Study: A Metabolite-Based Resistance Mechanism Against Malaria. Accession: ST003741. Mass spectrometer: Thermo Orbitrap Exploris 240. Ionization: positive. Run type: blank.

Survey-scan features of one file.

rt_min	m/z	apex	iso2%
2.18	480.8356	1.0e4	-
2.18	568.3862	9.8e3	-
2.19	226.1797	4.0e4	-
2.19	496.3832	1.3e4	-
2.19	401.2612	1.1e4	-
2.19	279.1796	1.1e4	-
2.19	244.2266	9.7e3	-
2.21	291.0833	1.4e4	-
2.21	183.1487	1.4e4	-
2.22	304.2111	9.9e3	-
2.22	79.9895	9.8e3	-
2.22	213.1593	9.7e3	-
2.24	270.1542	5.7e4	-
2.24	253.1276	5.5e4	-
2.24	298.1853	5.3e4	-
2.24	186.1120	1.2e4	-
2.24	394.3154	1.2e4	-
2.24	211.1688	1.0e4	-
2.24	304.3105	9.9e3	-
2.25	290.1956	1.1e4	-
2.25	652.4096	1.1e4	-
2.29	327.0073	1.5e4	-
2.29	190.9569	1.3e4	-
2.29	188.9572	1.2e4	-
2.29	294.1904	1.2e4	-
2.29	250.1770	9.9e3	-
2.30	170.0808	1.6e4	-
2.30	248.1428	1.2e4	-
2.30	382.2428	1.2e4	-
2.32	218.1746	1.1e4	-
2.33	664.4555	2.7e4	-
2.33	288.1569	2.2e4	-
2.33	524.8616	1.6e4	-
2.33	394.3437	1.6e4	-
2.33	482.3677	1.3e4	-
2.33	268.1035	1.3e4	-
2.33	90.9764	1.2e4	-
2.33	370.2942	9.6e3	-
2.35	287.1461	1.8e4	-
2.38	267.1715	3.1e4	-
2.38	354.3108	1.3e4	-
2.38	233.0781	1.3e4	-
2.38	436.3986	1.2e4	-
2.39	721.5050	2.9e4	-
2.39	496.3833	1.3e4	-
2.39	362.2166	1.1e4	-
2.39	243.1823	1.1e4	-
2.39	101.0594	9.6e3	-
2.41	284.1867	1.3e4	-
2.41	242.1746	1.3e4	-
2.41	187.9839	1.1e4	-
2.41	364.3049	1.0e4	-
2.42	218.9777	1.1e4	-
2.42	107.9665	1.1e4	-
2.44	192.1590	3.1e4	-
2.44	332.3179	2.8e4	-
2.44	91.0056	1.5e4	-
2.44	477.3089	1.1e4	-
2.44	81.0445	1.1e4	-
2.44	224.1277	1.1e4	-
2.44	344.2067	1.1e4	-
2.44	585.4750	1.0e4	-
2.45	282.2785	2.7e4	-
2.45	284.1778	1.2e4	-
2.45	453.3244	1.2e4	-
2.47	183.1488	1.3e4	-
2.48	246.2059	3.2e4	-
2.48	284.9102	1.7e4	-
2.48	328.1957	1.3e4	-
2.48	206.1382	1.1e4	-
2.48	682.4854	9.5e3	-
2.50	312.2527	1.3e4	-
2.50	112.0503	1.1e4	-
2.50	237.2320	1.1e4	-
2.50	216.1589	9.5e3	-
2.51	318.2267	1.1e4	-
2.53	192.1379	1.0e4	-
2.55	686.1992	1.4e4	-
2.55	102.0547	1.1e4	-
2.55	446.2589	1.1e4	-
2.55	521.3351	1.0e4	-
2.55	284.1779	1.0e4	-
2.55	176.9521	9.5e3	-
2.56	585.3731	1.1e4	-
2.56	422.3468	9.7e3	-
2.58	159.0274	1.4e4	-
2.58	480.8357	1.2e4	-
2.58	178.0351	1.2e4	-
2.59	601.4700	1.2e4	-
2.59	145.9540	1.1e4	-
2.59	332.3473	1.0e4	-
2.59	183.1124	1.0e4	-
2.59	652.4099	9.9e3	-
2.59	261.1112	9.5e3	-
2.61	688.5187	1.4e4	-
2.61	209.2007	1.4e4	-
2.61	832.2384	1.4e4	-
2.61	123.0995	1.1e4	-
2.61	184.1328	1.0e4	-
2.62	230.2473	1.3e4	-
2.64	231.0834	5.2e4	-
2.64	314.2167	1.5e4	-
2.64	169.1332	1.5e4	-
2.64	77.0424	1.4e4	-
2.64	284.3306	1.3e4	-
2.64	146.1172	1.2e4	-
2.64	185.1280	1.1e4	-
2.65	161.1329	2.5e4	-
2.65	332.3185	2.5e4	-
2.65	394.3449	1.7e4	-
2.65	213.1593	1.3e4	-
2.65	135.0801	1.2e4	-
2.65	291.2523	1.1e4	-
2.65	376.2320	1.1e4	-
2.67	84.0635	1.8e4	-
2.67	206.9135	1.4e4	-
2.67	183.0992	1.4e4	-
2.67	234.2211	1.3e4	-
2.67	119.1194	1.3e4	-
2.67	201.1593	1.3e4	-
2.67	255.2062	1.0e4	-
2.68	118.1238	4.7e4	-
2.68	134.1193	3.7e4	-
2.68	209.1015	3.5e4	-
2.68	502.8486	1.3e4	-
2.68	179.0633	1.2e4	-
2.68	296.2061	1.2e4	-
2.68	300.2275	1.1e4	-
2.70	159.1172	2.1e4	-
2.70	421.3345	1.3e4	-
2.70	396.3576	1.1e4	-
2.70	314.2682	1.1e4	-
2.70	152.1066	1.1e4	-
2.70	345.1330	1.1e4	-
2.70	546.8750	1.1e4	-
2.71	134.1139	1.8e4	-
2.71	134.1144	1.7e4	-
2.71	157.1332	1.4e4	-
2.71	336.2008	1.0e4	-
2.71	211.1687	1.0e4	-
2.73	178.1243	1.7e4	-
2.73	236.1640	1.1e4	-
2.75	159.1569	1.6e4	-
2.75	453.3241	1.2e4	-
2.75	204.1203	1.2e4	-
2.75	102.0547	1.2e4	-
2.75	184.1327	1.1e4	-
2.75	128.0815	1.0e4	-
2.75	187.9808	9.6e3	-
2.76	210.1121	1.9e4	-
2.76	195.1851	1.5e4	-
2.76	408.3311	1.5e4	-
2.76	498.3990	1.3e4	-
2.76	261.1479	1.1e4	-
2.76	222.8874	1.0e4	-
2.76	178.0350	9.8e3	-
2.78	154.1223	1.3e4	-
2.78	133.1050	1.2e4	-
2.78	161.9692	1.2e4	-
2.79	170.0961	2.7e4	-
2.79	281.1953	1.5e4	-
2.79	326.1973	1.5e4	-
2.79	195.1375	1.2e4	-
2.79	432.2596	1.2e4	-
2.79	144.1380	1.1e4	-
2.79	159.0819	9.8e3	-
2.81	338.3410	3.5e4	-
2.81	229.2714	1.5e4	-
2.81	398.2740	1.2e4	-
2.81	112.0177	1.2e4	-
2.81	256.1554	1.0e4	-
2.82	299.1852	1.1e4	-
2.85	344.2078	2.1e4	-
2.85	422.3466	1.1e4	-
2.85	101.0594	1.0e4	-
2.85	187.9839	1.0e4	-
2.85	332.3473	9.8e3	-
2.87	394.3155	1.2e4	-
2.87	262.0731	1.2e4	-
2.87	314.2168	1.2e4	-
2.87	477.3088	1.1e4	-
2.88	300.1818	4.4e4	-
2.88	568.3862	1.1e4	-
2.90	85.0758	3.6e4	-
2.90	282.1712	1.5e4	-
2.90	199.1436	1.0e4	-
2.91	218.9777	1.5e4	-
2.93	237.2320	1.2e4	-
2.93	192.1379	1.0e4	-
2.93	125.0958	1.0e4	-
2.93	273.2532	9.9e3	-
2.93	372.2218	9.8e3	-
2.95	260.1258	2.0e4	-
2.95	255.2062	1.1e4	-
2.95	145.9540	1.0e4	-
2.95	348.3252	9.5e3	-
2.96	356.2636	1.5e4	-
2.96	438.3415	1.4e4	-
2.96	247.1900	1.2e4	-
2.96	211.1436	1.1e4	-
2.96	107.9665	1.1e4	-
2.98	91.0056	1.2e4	-
2.99	203.1081	9.9e3	-
3.01	183.0778	1.4e4	-
3.01	328.2127	1.3e4	-
3.01	255.1587	1.1e4	-
3.01	322.2947	1.1e4	-
3.01	283.2737	9.9e3	-
3.02	188.9572	1.3e4	-
3.02	328.1957	1.2e4	-
3.04	245.1902	2.2e4	-
3.04	546.3730	1.8e4	-
3.04	312.3254	1.4e4	-
3.04	500.3782	1.4e4	-
3.04	334.2218	1.2e4	-
3.04	76.0755	1.0e4	-
3.04	364.3050	9.6e3	-
3.05	269.2582	1.0e4	-
3.05	213.1593	1.0e4	-
3.07	224.1277	1.1e4	-
3.07	484.3469	1.1e4	-
3.07	345.1330	9.8e3	-
3.08	480.8354	1.1e4	-
3.08	178.0351	9.9e3	-
3.10	180.1379	1.1e4	-
3.10	388.2334	1.1e4	-
3.11	187.9839	1.1e4	-
3.11	126.0547	9.7e3	-
3.13	270.1542	1.0e4	-
3.13	184.1328	9.6e3	-
3.13	326.1971	9.6e3	-
3.14	249.2055	1.1e4	-
3.16	268.1749	1.3e4	-
3.16	103.1308	1.1e4	-
3.18	202.1433	1.1e4	-
3.18	245.1136	1.0e4	-
3.19	274.1414	3.5e4	-
3.19	453.3242	1.1e4	-
3.19	192.9758	1.0e4	-
3.19	127.1227	9.6e3	-
3.21	332.3182	2.2e4	-
3.21	218.1382	1.1e4	-
3.21	354.3108	1.0e4	-
3.21	201.1593	9.7e3	-
3.22	199.1436	1.1e4	-
3.22	90.9764	1.0e4	-
3.24	253.1277	9.7e3	-
3.24	480.8355	9.7e3	-
3.25	672.5238	1.0e4	-
3.27	360.2372	1.2e4	-
3.27	284.1779	1.1e4	-
3.27	211.1688	1.0e4	-
3.27	183.1000	9.9e3	-
3.30	396.3311	1.5e4	-
3.30	187.9308	1.2e4	-
3.30	330.2268	1.0e4	-
3.30	524.8617	9.8e3	-
3.30	314.2682	9.5e3	-
3.31	213.1594	1.0e4	-
3.31	269.2582	9.7e3	-
3.33	332.3171	2.2e4	-
3.33	256.2266	1.5e4	-
3.33	682.4854	1.3e4	-
3.33	255.1950	1.0e4	-
3.33	235.9098	1.0e4	-
3.34	183.0778	1.1e4	-
3.34	217.1906	1.1e4	-
3.36	181.1695	1.4e4	-
3.36	328.1958	1.2e4	-
3.36	192.8862	1.1e4	-
3.38	477.3089	1.2e4	-
3.39	284.1868	1.3e4	-
3.39	382.2427	1.3e4	-
3.39	480.8354	1.2e4	-
3.39	364.2323	1.2e4	-
3.39	222.8874	1.1e4	-
3.39	76.0754	1.1e4	-
3.39	585.4754	1.1e4	-
3.39	710.5165	9.8e3	-
3.39	290.1956	9.6e3	-
3.41	101.0594	1.2e4	-
3.41	107.9665	9.5e3	-
3.42	482.3677	1.1e4	-
3.44	280.0960	1.3e4	-
3.44	253.1277	1.2e4	-
3.44	332.3473	1.1e4	-
3.44	484.3832	1.1e4	-
3.44	274.1644	1.1e4	-
3.44	197.1282	9.8e3	-
3.44	261.1479	9.7e3	-
3.45	376.2322	1.1e4	-
3.45	203.9935	1.1e4	-
3.45	137.0455	9.5e3	-
3.47	81.0445	1.1e4	-
3.48	187.0573	1.3e4	-
3.48	223.2164	1.1e4	-
3.50	568.3862	1.1e4	-
3.50	328.2126	1.0e4	-
3.51	314.2683	1.1e4	-
3.51	206.9135	9.6e3	-
3.53	190.9569	1.3e4	-
3.53	178.0351	1.1e4	-
3.53	103.1308	1.1e4	-
3.54	652.4099	1.2e4	-
3.54	299.1822	1.0e4	-
3.58	85.0839	1.1e4	-
3.59	345.1330	1.1e4	-
3.59	348.2374	9.7e3	-
3.61	332.3178	2.8e4	-
3.61	686.1987	1.1e4	-
3.62	210.1108	1.1e4	-
3.62	90.9764	1.1e4	-
3.62	421.3345	1.0e4	-
3.64	394.3434	1.9e4	-
3.65	314.2167	1.5e4	-
3.65	422.3467	1.4e4	-
3.65	176.9518	1.2e4	-
3.65	342.2113	1.1e4	-
3.65	161.9692	1.1e4	-
3.65	96.9215	1.0e4	-
3.67	378.3570	1.5e4	-
3.67	416.3725	1.4e4	-
3.67	304.2877	1.2e4	-
3.67	311.2089	1.1e4	-
3.67	466.3728	1.0e4	-
3.67	137.0455	1.0e4	-
3.67	203.9935	1.0e4	-
3.67	297.2417	1.0e4	-
3.68	398.2741	1.3e4	-
3.68	392.3726	1.3e4	-
3.68	210.1117	1.1e4	-
3.68	211.1688	1.1e4	-
3.70	291.2523	9.8e3	-
3.71	502.8487	1.5e4	-
3.73	233.9127	1.6e4	-
3.73	77.0424	1.2e4	-
3.73	128.1067	1.1e4	-
3.76	496.3832	1.1e4	-
3.78	304.2112	1.2e4	-
3.78	261.1479	9.6e3	-
3.79	332.3435	2.4e4	-
3.81	230.1746	1.6e4	-
3.81	299.2686	1.1e4	-
3.81	294.1905	1.0e4	-
3.82	81.0445	1.0e4	-
3.84	360.2008	2.0e4	-
3.84	109.1009	1.4e4	-
3.84	546.8746	1.3e4	-
3.85	112.0177	1.1e4	-
3.85	334.2218	1.1e4	-
3.85	107.9666	1.1e4	-
3.85	342.2474	1.0e4	-
3.85	217.1906	1.0e4	-
3.87	273.2531	1.1e4	-
3.87	425.2866	1.1e4	-
3.88	335.2782	1.0e4	-
3.90	243.6841	2.7e4	-
3.90	225.1593	1.4e4	-
3.90	652.4097	1.1e4	-
3.90	91.0056	1.1e4	-
3.90	128.1067	1.0e4	-
3.90	370.2946	9.7e3	-
3.90	391.3409	9.6e3	-
3.91	71.0602	1.8e4	-
3.91	318.2268	1.1e4	-
3.91	568.3861	1.1e4	-
3.91	354.3108	1.1e4	-
3.93	360.2372	1.3e4	-
3.93	228.1590	1.1e4	-
3.93	274.1460	1.0e4	-
3.94	221.1693	2.8e4	-
3.94	213.1593	1.0e4	-
3.94	327.3808	1.0e4	-
3.94	672.5241	1.0e4	-
3.94	255.1950	9.5e3	-
3.96	348.3252	1.1e4	-
3.96	398.2740	1.0e4	-
3.96	283.2739	1.0e4	-
3.96	688.5189	9.6e3	-
3.97	332.3175	2.2e4	-
3.97	702.5344	1.3e4	-
3.97	206.9135	1.2e4	-
3.97	410.3466	1.2e4	-
3.97	422.3831	1.0e4	-
3.97	255.2062	9.9e3	-
4.01	186.1484	1.4e4	-
4.01	272.1851	1.2e4	-
4.01	236.1640	1.2e4	-
4.01	426.2689	1.2e4	-
4.01	192.1379	1.1e4	-
4.01	524.8618	9.9e3	-
4.01	420.2697	9.6e3	-
4.01	328.1802	9.6e3	-
4.02	365.3447	1.3e4	-
4.02	296.2062	1.2e4	-
4.04	145.9540	1.0e4	-
4.05	80.9476	1.2e4	-
4.05	187.9836	1.1e4	-
4.05	446.2586	9.6e3	-
4.07	170.1284	1.1e4	-
